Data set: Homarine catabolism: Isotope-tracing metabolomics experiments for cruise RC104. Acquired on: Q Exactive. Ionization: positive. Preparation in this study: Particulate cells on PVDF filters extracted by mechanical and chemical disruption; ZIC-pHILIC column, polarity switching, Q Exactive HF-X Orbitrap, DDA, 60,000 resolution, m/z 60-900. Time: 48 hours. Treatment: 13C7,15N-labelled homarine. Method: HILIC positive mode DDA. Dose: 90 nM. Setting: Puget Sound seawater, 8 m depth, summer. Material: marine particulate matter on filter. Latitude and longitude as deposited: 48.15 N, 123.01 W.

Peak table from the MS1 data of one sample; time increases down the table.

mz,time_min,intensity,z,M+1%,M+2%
505.0477,10.42,1.4e4,-,-,-
442.0590,10.44,6.2e4,-,-,-
130.0499,10.44,6.1e4,-,-,-
158.1174,10.44,4.0e4,-,-,-
416.5556,10.44,3.5e4,-,-,-
869.0790,10.44,3.0e4,-,-,-
95.0491,10.44,2.5e4,-,-,-
548.0654,10.44,2.1e4,-,-,-
714.5632,10.46,6.1e4,1,55,-
289.0406,10.46,4.8e4,-,-,-
660.0620,10.46,4.7e4,-,-,-
874.5712,10.46,3.6e4,-,-,-
363.5525,10.46,3.0e4,-,-,-
126.0373,10.46,2.5e4,-,-,-
198.9648,10.46,1.6e4,-,-,-
311.5480,10.49,5.0e4,-,-,-
135.0181,10.49,4.5e4,-,-,-
310.5495,10.49,3.8e4,-,-,-
239.1590,10.49,3.1e4,-,-,-
717.5580,10.49,1.5e4,-,-,-
878.0665,10.50,4.3e4,1,71,-
222.1156,10.50,3.2e4,-,-,-
83.0657,10.50,2.0e4,-,-,-
105.0742,10.50,1.7e4,-,-,-
234.0406,10.50,1.6e4,-,-,-
165.0578,10.50,1.4e4,-,-,-
341.0449,10.52,4.5e4,-,-,-
739.1003,10.52,2.1e4,-,-,-
216.0955,10.52,1.5e4,-,-,-
419.5513,10.54,6.3e4,-,-,-
344.0408,10.54,4.9e4,-,-,-
365.5497,10.54,4.0e4,-,-,-
397.0439,10.54,2.2e4,-,-,-
234.1333,10.54,1.4e4,-,-,-
580.5572,10.54,1.2e4,-,-,-
390.0537,10.54,9.8e3,-,-,-
556.5521,10.57,1.3e4,-,-,-
200.0011,10.57,1.1e4,-,-,-
870.5767,10.57,1.1e4,-,-,-
151.0422,10.59,6.5e4,-,-,-
395.0469,10.59,6.3e4,-,-,-
312.5465,10.59,5.3e4,-,-,-
364.5511,10.59,4.0e4,-,-,-
178.1224,10.59,3.6e4,-,-,-
313.0530,10.59,3.6e4,-,-,-
84.0578,10.59,3.1e4,-,-,-
421.5484,10.59,2.8e4,-,-,-
148.1119,10.59,2.3e4,-,-,-
105.0450,10.59,2.1e4,-,-,-
143.0638,10.59,2.1e4,-,-,-
247.1648,10.59,2.0e4,-,-,-
201.0963,10.59,1.8e4,-,-,-
145.0494,10.61,3.5e4,-,-,-
127.0390,10.61,3.1e4,-,-,-
145.0687,10.61,2.0e4,-,-,-
204.0865,10.61,1.3e4,-,-,-
150.0855,10.61,1.2e4,-,-,-
88.1125,10.61,9.8e3,-,-,-
85.0289,10.63,6.6e4,-,-,-
202.0996,10.63,4.5e4,-,-,-
91.0394,10.63,3.0e4,-,-,-
277.0889,10.63,2.9e4,-,-,-
449.0482,10.63,2.7e4,-,-,-
188.1279,10.63,2.2e4,-,-,-
75.0446,10.63,2.0e4,-,-,-
175.1075,10.63,1.9e4,-,-,-
339.3447,10.63,1.4e4,-,-,-
366.4983,10.63,8.6e3,-,-,-
130.0862,10.65,3.4e4,-,-,-
201.0900,10.65,2.3e4,-,-,-
601.0177,10.67,1.6e4,-,-,-
215.0883,10.67,1.5e4,-,-,-
162.1275,10.67,1.4e4,-,-,-
274.2008,10.67,1.3e4,-,-,-
199.0057,10.67,1.0e4,-,-,-
124.0063,10.70,3.9e4,-,-,-
273.1439,10.70,2.3e4,-,-,-
171.9943,10.70,1.5e4,-,-,-
315.0501,10.70,1.4e4,-,-,-
133.0634,10.70,1.0e4,-,-,-
745.0917,10.70,8.3e3,-,-,-
212.0200,10.72,1.1e4,-,-,-
226.1586,10.74,1.7e4,-,-,-
343.0051,10.74,1.3e4,-,-,-
188.9681,10.74,1.3e4,-,-,-
91.0421,10.74,1.1e4,-,-,-
214.0642,10.76,3.2e4,-,-,-
234.9893,10.76,1.9e4,-,-,-
157.1698,10.76,1.6e4,-,-,-
345.0022,10.76,1.2e4,-,-,-
525.5560,10.76,1.1e4,-,-,-
84.0578,10.79,3.1e4,-,-,-
242.2223,10.79,1.8e4,-,-,-
190.1436,10.81,3.1e4,-,-,-
176.9914,10.81,2.0e4,-,-,-
276.1384,10.83,3.1e4,-,-,-
158.1538,10.83,9.8e3,-,-,-
247.1285,10.83,8.8e3,-,-,-
385.1282,10.83,8.3e3,-,-,-
260.0547,10.85,1.2e4,-,-,-
211.0745,10.85,1.1e4,-,-,-
155.0102,10.87,1.6e4,-,-,-
264.0838,10.87,1.5e4,-,-,-
184.9672,10.89,1.8e4,-,-,-
157.0357,10.89,1.8e4,-,-,-
234.1082,10.89,1.5e4,-,-,-
186.0541,10.89,1.2e4,-,-,-
107.0705,10.91,1.4e4,-,-,-
234.1333,10.91,1.2e4,-,-,-
189.1231,10.93,3.2e4,-,-,-
178.1321,10.93,1.1e4,-,-,-
68.0501,10.93,1.0e4,-,-,-
217.9627,10.96,5.6e4,-,-,-
201.1231,10.96,2.7e4,-,-,-
269.0392,10.96,2.0e4,-,-,-
167.0926,10.98,6.6e4,-,-,-
160.0732,10.98,3.1e4,-,-,-
250.0674,10.98,2.8e4,-,-,-
185.1283,10.98,2.0e4,-,-,-
367.4966,10.98,1.8e4,-,-,-
150.0792,10.98,1.8e4,-,-,-
114.0551,10.98,1.7e4,-,-,-
188.9680,10.98,1.4e4,-,-,-
147.0762,11.00,5.2e4,-,-,-
138.0218,11.00,5.1e4,-,-,-
173.0208,11.00,5.1e4,-,-,-
269.0268,11.00,2.4e4,-,-,-
310.0531,11.00,2.4e4,-,-,-
223.9541,11.00,1.9e4,-,-,-
212.0738,11.00,1.9e4,-,-,-
242.0511,11.00,1.6e4,-,-,-
208.9839,11.00,1.6e4,-,-,-
201.0107,11.00,1.5e4,-,-,-
166.0830,11.02,2.8e4,-,-,-
183.9958,11.02,1.5e4,-,-,-
97.0400,11.02,1.2e4,-,-,-
146.0753,11.02,1.0e4,-,-,-
175.1075,11.04,2.1e4,-,-,-
167.0485,11.04,1.7e4,-,-,-
159.1490,11.04,1.6e4,-,-,-
238.9835,11.04,1.5e4,-,-,-
160.0176,11.04,1.5e4,-,-,-
199.0060,11.04,1.5e4,-,-,-
123.0488,11.04,1.4e4,-,-,-
171.0973,11.04,1.4e4,-,-,-
196.0670,11.04,1.3e4,-,-,-
600.0193,11.04,1.1e4,-,-,-
122.0845,11.07,5.3e4,-,-,-
253.1825,11.07,3.6e4,-,-,-
251.1111,11.07,3.6e4,-,-,-
103.0771,11.07,1.8e4,-,-,-
182.9702,11.07,1.7e4,-,-,-
215.0886,11.07,1.7e4,-,-,-
181.9987,11.07,1.2e4,-,-,-
88.1125,11.07,1.2e4,-,-,-
129.1022,11.08,3.2e4,-,-,-
181.1082,11.08,3.2e4,-,-,-
112.0759,11.08,2.7e4,-,-,-
95.0493,11.08,2.6e4,-,-,-
332.0749,11.08,2.4e4,-,-,-
143.1541,11.08,2.3e4,-,-,-
174.0103,11.08,1.9e4,-,-,-
121.0811,11.08,1.5e4,-,-,-
182.0480,11.08,1.3e4,-,-,-
600.2581,11.08,1.2e4,-,-,-
175.0905,11.08,1.1e4,-,-,-
103.0506,11.10,4.2e4,-,-,-
277.1436,11.10,2.7e4,-,-,-
103.0708,11.10,2.7e4,-,-,-
115.5572,11.10,2.7e4,-,-,-
145.0970,11.10,1.6e4,-,-,-
128.0706,11.10,1.6e4,-,-,-
265.9291,11.10,1.5e4,-,-,-
128.9831,11.10,1.3e4,-,-,-
260.9863,11.10,1.1e4,-,-,-
214.0170,11.10,1.0e4,-,-,-
356.1173,11.12,4.3e4,-,-,-
184.1120,11.12,4.1e4,-,-,-
84.0578,11.12,3.2e4,-,-,-
252.3550,11.12,2.1e4,-,-,-
355.1208,11.12,1.7e4,-,-,-
368.4951,11.12,1.2e4,-,-,-
174.0038,11.12,1.1e4,-,-,-
178.1224,11.12,9.6e3,-,-,-
599.2548,11.14,3.0e4,-,-,-
251.9339,11.14,2.4e4,-,-,-
252.0708,11.14,2.0e4,-,-,-
183.1087,11.14,1.8e4,-,-,-
252.2193,11.14,1.4e4,-,-,-
216.0959,11.14,1.2e4,-,-,-
172.9906,11.17,6.3e4,-,-,-
221.9569,11.17,5.7e4,-,-,-
170.0094,11.17,4.6e4,-,-,-
293.9234,11.17,1.4e4,-,-,-
288.9402,11.17,1.4e4,-,-,-
394.0485,11.17,1.2e4,-,-,-
99.9802,11.17,1.1e4,-,-,-
199.0137,11.19,4.6e4,-,-,-
185.0306,11.19,4.5e4,-,-,-
185.9804,11.19,4.1e4,-,-,-
403.1929,11.19,2.5e4,-,-,-
141.0667,11.19,2.0e4,-,-,-
230.0466,11.19,1.6e4,-,-,-
200.0011,11.19,1.3e4,-,-,-
277.9524,11.19,1.2e4,-,-,-
112.0889,11.19,9.4e3,-,-,-
209.9804,11.21,4.8e4,-,-,-
250.1282,11.21,4.7e4,-,-,-
172.0065,11.21,3.7e4,-,-,-
200.0433,11.21,3.2e4,-,-,-
191.1024,11.21,3.1e4,-,-,-
161.0629,11.21,3.0e4,-,-,-
106.0420,11.21,2.5e4,-,-,-
213.9810,11.21,2.4e4,-,-,-
202.0404,11.21,1.6e4,-,-,-
180.0728,11.23,6.2e4,-,-,-
86.0843,11.23,6.2e4,-,-,-
174.9944,11.23,5.1e4,-,-,-
99.0443,11.23,2.8e4,-,-,-
236.9864,11.23,2.5e4,-,-,-
174.9879,11.25,2.4e4,-,-,-
185.9870,11.25,2.3e4,-,-,-
215.0886,11.25,1.9e4,-,-,-
230.0894,11.25,1.8e4,-,-,-
199.9607,11.25,9.8e3,-,-,-
115.9575,11.27,6.2e4,-,-,-
203.1388,11.27,3.6e4,-,-,-
301.9057,11.27,1.8e4,-,-,-
227.1386,11.27,1.7e4,-,-,-
187.9840,11.27,1.7e4,-,-,-
202.0032,11.27,1.6e4,-,-,-
212.0200,11.27,1.3e4,-,-,-
292.8872,11.27,1.2e4,-,-,-
275.9553,11.27,1.2e4,-,-,-
170.9575,11.30,5.4e4,-,-,-
218.1384,11.30,3.9e4,-,-,-
414.1723,11.30,3.6e4,-,-,-
95.5459,11.30,2.3e4,-,-,-
158.0810,11.30,1.9e4,-,-,-
299.9084,11.30,9.7e3,-,-,-
74.5311,11.30,8.4e3,-,-,-
287.9318,11.32,4.6e4,1,21,-
84.0578,11.32,3.4e4,-,-,-
246.1099,11.32,3.3e4,-,-,-
186.9710,11.32,1.5e4,-,-,-
167.9574,11.32,1.2e4,-,-,-
263.9321,11.32,8.8e3,-,-,-
289.9289,11.34,5.8e4,1,30,68
269.1049,11.34,5.7e4,-,-,-
185.0333,11.34,3.5e4,-,-,-
117.9546,11.34,2.0e4,-,-,-
250.9063,11.34,1.9e4,-,-,-
186.0996,11.34,1.5e4,-,-,-
292.0195,11.34,1.4e4,-,-,-
531.2516,11.34,1.3e4,-,-,-
287.9995,11.34,1.1e4,-,-,-
181.0305,11.36,6.1e4,-,-,-
74.0606,11.36,2.9e4,-,-,-
295.9270,11.36,2.2e4,-,-,-
252.9035,11.36,2.0e4,-,-,-
303.9028,11.36,1.8e4,-,-,-
261.1196,11.36,1.5e4,-,-,-
151.1309,11.36,1.5e4,-,-,-
142.0096,11.36,1.4e4,-,-,-
294.0165,11.36,1.2e4,-,-,-
189.0867,11.36,1.1e4,-,-,-
186.0274,11.38,5.1e4,-,-,-
293.9298,11.38,3.7e4,-,-,-
194.0560,11.38,3.4e4,-,-,-
291.9326,11.38,3.3e4,-,-,-
242.1148,11.38,2.2e4,-,-,-
175.0711,11.38,1.6e4,-,-,-
214.9423,11.38,1.4e4,-,-,-
219.0379,11.38,9.7e3,-,-,-
192.0863,11.38,9.0e3,-,-,-
316.0556,11.40,4.4e4,-,-,-
161.0140,11.40,4.2e4,-,-,-
132.0654,11.40,3.5e4,-,-,-
144.1017,11.40,3.2e4,-,-,-
200.9619,11.40,2.9e4,-,-,-
189.0273,11.40,2.8e4,-,-,-
318.0529,11.40,2.3e4,-,-,-
198.0969,11.40,2.0e4,-,-,-
124.9998,11.40,1.7e4,-,-,-
305.9065,11.40,1.5e4,-,-,-
145.0009,11.40,1.4e4,-,-,-
284.1060,11.40,1.4e4,-,-,-
483.0600,11.40,1.3e4,-,-,-
191.0245,11.40,1.3e4,-,-,-
303.9092,11.40,1.1e4,-,-,-
160.9767,11.40,1.0e4,-,-,-
296.8815,11.40,1.0e4,-,-,-
184.0731,11.42,4.6e4,-,-,-
198.9648,11.42,3.4e4,-,-,-
230.0784,11.42,2.7e4,-,-,-
131.0338,11.42,1.6e4,-,-,-
109.0762,11.42,1.3e4,-,-,-
294.8845,11.42,1.2e4,-,-,-
216.9393,11.42,7.9e3,-,-,-
198.9968,11.44,6.3e4,-,-,-
240.0220,11.44,3.8e4,-,-,-
259.9864,11.44,3.0e4,-,-,-
102.0552,11.44,2.7e4,-,-,-
259.1067,11.44,2.5e4,-,-,-
133.0737,11.44,2.5e4,-,-,-
362.0832,11.44,2.4e4,-,-,-
250.1103,11.44,1.8e4,-,-,-
219.1336,11.44,1.7e4,-,-,-
242.9865,11.44,1.5e4,-,-,-
198.1276,11.44,1.5e4,-,-,-
232.9403,11.44,1.3e4,-,-,-
216.9715,11.44,1.3e4,-,-,-
218.9600,11.44,1.1e4,-,-,-
336.0868,11.44,1.0e4,-,-,-
210.0545,11.44,9.1e3,-,-,-
214.9742,11.46,5.1e4,-,-,-
200.9940,11.46,3.7e4,-,-,-
146.0810,11.46,3.5e4,-,-,-
152.0373,11.46,2.6e4,-,-,-
195.0485,11.46,2.5e4,-,-,-
242.0204,11.46,2.3e4,-,-,-
472.1918,11.46,2.1e4,-,-,-
155.0870,11.46,2.0e4,-,-,-
235.1037,11.46,1.7e4,-,-,-
203.1105,11.46,1.5e4,-,-,-
188.0915,11.46,1.1e4,-,-,-
184.1806,11.46,9.5e3,-,-,-
99.0406,11.46,9.4e3,-,-,-
285.6458,11.46,9.3e3,-,-,-
239.0164,11.46,8.1e3,-,-,-
153.0899,11.49,5.6e4,-,-,-
151.0351,11.49,5.3e4,-,-,-
303.1182,11.49,5.0e4,-,-,-
117.1136,11.49,3.6e4,-,-,-
280.0916,11.49,2.2e4,-,-,-
73.0654,11.49,2.0e4,-,-,-
215.0887,11.49,1.5e4,-,-,-
105.1043,11.49,1.5e4,-,-,-
113.0711,11.49,1.5e4,-,-,-
128.1182,11.49,1.3e4,-,-,-
130.1338,11.49,1.3e4,-,-,-
143.0450,11.49,1.2e4,-,-,-
279.1586,11.49,1.0e4,-,-,-
76.0763,11.49,8.4e3,-,-,-
123.0655,11.49,8.0e3,-,-,-
321.1055,11.51,6.0e4,-,-,-
165.0507,11.51,5.5e4,-,-,-
158.1650,11.51,4.8e4,-,-,-
184.0453,11.51,4.1e4,-,-,-
167.0486,11.51,2.1e4,-,-,-
189.0177,11.51,1.7e4,-,-,-
131.0815,11.51,1.6e4,-,-,-
125.1073,11.51,1.5e4,-,-,-
288.0344,11.51,1.4e4,-,-,-
203.0398,11.51,1.4e4,-,-,-
283.1213,11.51,1.4e4,-,-,-
93.0654,11.51,1.3e4,-,-,-
106.0378,11.51,1.1e4,-,-,-
160.0733,11.51,1.1e4,-,-,-
234.1333,11.51,1.0e4,-,-,-
379.0960,11.51,9.9e3,-,-,-
123.0152,11.51,9.6e3,-,-,-
229.0101,11.51,8.9e3,-,-,-
165.0638,11.53,6.5e4,-,-,-
246.0217,11.53,2.1e4,-,-,-
252.0676,11.53,1.7e4,-,-,-
167.0612,11.53,1.3e4,-,-,-
143.0814,11.53,1.1e4,-,-,-
114.0663,11.53,1.1e4,-,-,-
527.2100,11.53,1.0e4,-,-,-
217.1069,11.53,1.0e4,-,-,-
124.0375,11.55,6.6e4,-,-,-
102.1280,11.55,5.6e4,-,-,-
134.0811,11.55,3.8e4,-,-,-
183.1602,11.55,2.9e4,-,-,-
227.0180,11.55,2.8e4,-,-,-
335.1332,11.55,1.7e4,-,-,-
68.0501,11.55,1.4e4,-,-,-
193.0431,11.55,1.4e4,-,-,-
142.0478,11.55,1.4e4,-,-,-
186.9607,11.55,1.3e4,-,-,-
268.0451,11.55,1.1e4,-,-,-
156.9904,11.57,4.0e4,-,-,-
123.0072,11.57,2.3e4,-,-,-
259.0078,11.57,1.9e4,-,-,-
91.0524,11.57,1.8e4,-,-,-
210.0470,11.57,1.7e4,-,-,-
162.9843,11.57,1.4e4,-,-,-
168.0252,11.57,1.1e4,-,-,-
201.0011,11.57,9.2e3,-,-,-
163.0326,11.59,3.8e4,-,-,-
560.2081,11.59,3.6e4,1,28,-
83.0150,11.59,3.0e4,-,-,-
140.0667,11.59,2.2e4,-,-,-
216.1228,11.59,1.7e4,-,-,-
140.0468,11.59,1.5e4,-,-,-
148.0967,11.59,1.2e4,-,-,-
279.0010,11.59,1.0e4,-,-,-
99.9877,11.59,9.2e3,-,-,-
359.1381,11.59,9.1e3,-,-,-
